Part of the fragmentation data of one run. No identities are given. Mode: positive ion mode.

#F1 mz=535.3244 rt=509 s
faint, ≤ 5 % | 363.163 / 480.271 / 104.105 / 109.100 / 165.090 / 364.183 / 169.097 / 231.211 / 405.185 / 158.059 / 209.066 / 123.114 / 170.999 / 236.206 / 279.115 / 255.154
moderate, 5–25 % | 279.152 / 479.260 / 184.078 / 282.278
intense, > 25 % | 535.323

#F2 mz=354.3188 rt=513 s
faint, ≤ 5 % | 109.102 / 82.062 / 104.098 / 256.265 / 81.069 / 262.245 / 96.076 / 188.997
moderate, 5–25 % | 124.998 / 265.272 / 236.232 / 86.094 / 184.035 / 185.077 / 98.979
intense, > 25 % | 184.072 / 264.268

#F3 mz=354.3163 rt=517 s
faint, ≤ 5 % | 98.985 / 266.281 / 126.001 / 256.262 / 86.099 / 124.108 / 264.201
moderate, 5–25 % | 124.998 / 82.066 / 265.279 / 185.080 / 236.238
intense, > 25 % | 184.072 / 264.269

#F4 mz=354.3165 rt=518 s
faint, ≤ 5 % | 86.097 / 104.107 / 222.224 / 125.029 / 237.245 / 82.064 / 94.064 / 270.012 / 256.253
moderate, 5–25 % | 265.273 / 185.075
intense, > 25 % | 184.072 / 264.267 / 124.999

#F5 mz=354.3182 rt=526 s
faint, ≤ 5 % | 99.993 / 109.102 / 256.263 / 115.059 / 236.244
moderate, 5–25 % | 265.271 / 124.997 / 81.072 / 185.069
intense, > 25 % | 184.073 / 264.269

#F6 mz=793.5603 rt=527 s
faint, ≤ 5 % | 186.074 / 653.547 / 124.999
moderate, 5–25 % | 651.532 / 185.076 / 652.531
intense, > 25 % | 184.072

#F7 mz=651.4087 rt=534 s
faint, ≤ 5 % | 596.348 / 185.075 / 264.272 / 203.018 / 521.287 / 119.091 / 186.079
moderate, 5–25 % | 184.072 / 595.342 / 649.394
intense, > 25 % | 651.408

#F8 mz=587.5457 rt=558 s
faint, ≤ 5 % | 264.264 / 455.973 / 586.044 / 299.127
moderate, 5–25 % | 558.012 / 184.072 / 585.437
intense, > 25 % | 587.548

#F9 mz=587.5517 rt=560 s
faint, ≤ 5 % | 455.982 / 586.047 / 475.993 / 104.107 / 264.267
moderate, 5–25 % | 558.014
intense, > 25 % | 587.549

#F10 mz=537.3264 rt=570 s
faint, ≤ 5 % | 383.179 / 422.220 / 283.278 / 256.264 / 363.172 / 251.046 / 255.048 / 328.113 / 147.114 / 281.292 / 307.111 / 311.110 / 105.069 / 161.135 / 299.062 / 310.062 / 311.303 / 406.173
moderate, 5–25 % | 310.106 / 499.276 / 271.052 / 421.226 / 254.043 / 327.115 / 367.168 / 299.307
intense, > 25 % | 365.167 / 309.104 / 253.042 / 282.279 / 366.171

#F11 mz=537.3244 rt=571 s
faint, ≤ 5 % | 422.227 / 147.114 / 299.307 / 307.101 / 251.058 / 311.297 / 256.269 / 283.256 / 284.288 / 327.119 / 365.086
moderate, 5–25 % | 366.168 / 310.110 / 254.044 / 421.230 / 499.268 / 271.051 / 363.174 / 283.279 / 383.175 / 281.297
intense, > 25 % | 309.105 / 253.040 / 365.165 / 282.278

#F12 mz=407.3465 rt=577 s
faint, ≤ 5 % | 186.075 / 185.080 / 405.298 / 234.163
moderate, 5–25 % | 262.252 / 125.000 / 265.273
intense, > 25 % | 184.073 / 264.269

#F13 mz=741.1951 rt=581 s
faint, ≤ 5 % | 601.526 / 346.978 / 430.093 / 147.065 / 356.074 / 503.108 / 342.019 / 298.996 / 283.044 / 150.048 / 362.025
moderate, 5–25 % | 360.032 / 344.979 / 301.061 / 355.070 / 599.507 / 149.043 / 281.049 / 285.009 / 361.027 / 184.073 / 240.097 / 341.017 / 416.035 / 313.279 / 429.084 / 168.060 / 343.002 / 345.979
intense, > 25 % | 299.061 / 359.029 / 167.056 / 239.096 / 415.036 / 300.063 / 225.042

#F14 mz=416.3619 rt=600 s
faint, ≤ 5 % | 131.078 / 159.114 / 163.070 / 201.131
moderate, 5–25 % | 150.065 / 177.091 / 135.081 / 164.079 / 122.075 / 205.122 / 192.111 / 152.074 / 119.082
intense, > 25 % | 151.074 / 191.105 / 416.365

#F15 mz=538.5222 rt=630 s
faint, ≤ 5 % | 299.303 / 254.247 / 256.266 / 211.206 / 266.275 / 214.921
moderate, 5–25 % | 265.272 / 281.296 / 283.280 / 236.222 / 252.262
intense, > 25 % | 264.267 / 282.276

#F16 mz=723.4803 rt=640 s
faint, ≤ 5 % | 663.405 / 664.426 / 685.318 / 341.067 / 553.328 / 297.275 / 721.473
moderate, 5–25 % | 552.335 / 686.435 / 496.269 / 663.460 / 439.203 / 608.392
intense, > 25 % | 685.436 / 607.389 / 551.328 / 495.265

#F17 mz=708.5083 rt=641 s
faint, ≤ 5 % | 640.500 / 383.135 / 495.114 / 607.270 / 641.497 / 625.380 / 687.480 / 372.080 / 639.416
moderate, 5–25 % | 639.500 / 439.206 / 553.328 / 609.388 / 665.462 / 497.267 / 640.524 / 440.196
intense, > 25 % | 551.329 / 607.392 / 495.262 / 552.332 / 608.394 / 663.456 / 496.268 / 664.458

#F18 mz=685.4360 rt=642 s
faint, ≤ 5 % | 685.269
intense, > 25 % | 685.435

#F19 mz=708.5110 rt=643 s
faint, ≤ 5 % | 497.267 / 665.436 / 552.252 / 639.499 / 608.265 / 440.201 / 607.530
moderate, 5–25 % | 439.203 / 553.338 / 609.397 / 665.475 / 383.129 / 607.311
intense, > 25 % | 551.328 / 495.265 / 607.388 / 663.452 / 608.393 / 496.269 / 552.329 / 664.455

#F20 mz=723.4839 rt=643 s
faint, ≤ 5 % | 553.335 / 685.331 / 440.203 / 665.477 / 361.263 / 703.450 / 685.223 / 283.271 / 552.264 / 495.199 / 610.396
moderate, 5–25 % | 496.263 / 552.332 / 608.395 / 439.207 / 663.464 / 609.395 / 664.451
intense, > 25 % | 685.433 / 551.326 / 495.265 / 607.389 / 686.440

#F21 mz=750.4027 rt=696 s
faint, ≤ 5 % | 710.267
moderate, 5–25 % | 712.374
intense, > 25 % | 709.375 / 710.388 / 711.385

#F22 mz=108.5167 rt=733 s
intense, > 25 % | 99.950

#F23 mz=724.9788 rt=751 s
faint, ≤ 5 % | 560.997 / 637.941 / 663.946 / 639.932 / 705.983 / 210.964 / 583.011 / 539.996 / 695.960 / 684.966 / 682.958 / 322.939 / 665.932 / 712.973
moderate, 5–25 % | 683.954 / 702.958 / 681.949 / 711.958 / 582.013 / 713.962 / 724.970 / 685.940 / 602.020 / 622.027 / 704.969
intense, > 25 % | 701.959 / 703.956

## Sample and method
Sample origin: Homo sapiens
Acquired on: maXis
Material: plasma
Dataset: S aureus infection biomarkers
Tags: GNPS, Metabolomics, plasma, human
